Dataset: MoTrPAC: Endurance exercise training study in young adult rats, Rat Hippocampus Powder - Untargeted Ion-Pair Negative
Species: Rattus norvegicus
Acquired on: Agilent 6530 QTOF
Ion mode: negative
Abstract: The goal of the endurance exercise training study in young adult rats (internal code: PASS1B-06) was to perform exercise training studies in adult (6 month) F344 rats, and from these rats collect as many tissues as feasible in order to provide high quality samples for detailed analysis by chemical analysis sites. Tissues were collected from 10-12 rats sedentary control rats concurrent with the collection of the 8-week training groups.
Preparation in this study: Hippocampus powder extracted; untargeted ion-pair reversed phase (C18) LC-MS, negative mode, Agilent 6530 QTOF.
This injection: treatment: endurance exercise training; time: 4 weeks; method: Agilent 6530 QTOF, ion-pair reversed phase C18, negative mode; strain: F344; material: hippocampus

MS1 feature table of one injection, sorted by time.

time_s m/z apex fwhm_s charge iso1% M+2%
1021 874.780 1.2e3 6 1 52 -
1021 916.607 1.1e3 4 - - -
1021 699.228 1.1e3 10 - - -
1022 674.497 5.7e3 8 1 36 -
1022 453.220 4.3e3 9 1 23 -
1022 1029.875 3.8e3 14 1 90 55
1022 510.255 2.6e3 14 - - -
1022 756.500 2.0e3 8 1 59 -
1023 649.526 3.5e3 9 1 48 45
1023 1011.858 3.5e3 14 1 90 42
1023 954.902 3.0e3 12 - - -
1023 428.251 2.9e3 13 1 46 29
1023 696.255 1.1e3 10 - - -
1024 431.226 2.4e3 12 - - -
1024 957.474 2.1e3 9 - - -
1024 871.590 1.9e3 11 - - -
1024 508.279 1.1e3 8 - - -
1024 1069.598 1.1e3 8 2 135 -
1025 734.507 2.0e3 13 - - -
1025 958.967 2.0e3 9 2 94 -
1025 820.635 1.3e3 25 - - -
1026 615.536 2.2e3 5 - - -
1026 947.970 2.1e3 10 2 113 -
1026 937.479 2.0e3 11 2 77 -
1026 827.574 1.8e3 9 1 78 -
1026 782.545 1.6e3 18 - - -
1026 960.605 1.2e3 9 - - -
1026 511.256 1.1e3 14 - - -
1027 872.580 2.0e3 6 1 61 66
1027 572.312 1.7e3 8 1 49 -
1027 394.257 1.5e3 10 - - -
1028 793.581 2.8e3 15 - - -
1028 564.345 2.3e3 7 - - -
1028 391.284 1.9e3 7 - - -
1028 957.976 1.5e3 13 2 83 -
1028 820.554 1.4e3 9 - - -
1029 702.589 1.2e3 7 - - -
1029 977.910 1.2e3 11 - - -
1029 784.547 1.1e3 27 - - -
1030 671.630 1.1e3 9 - - -
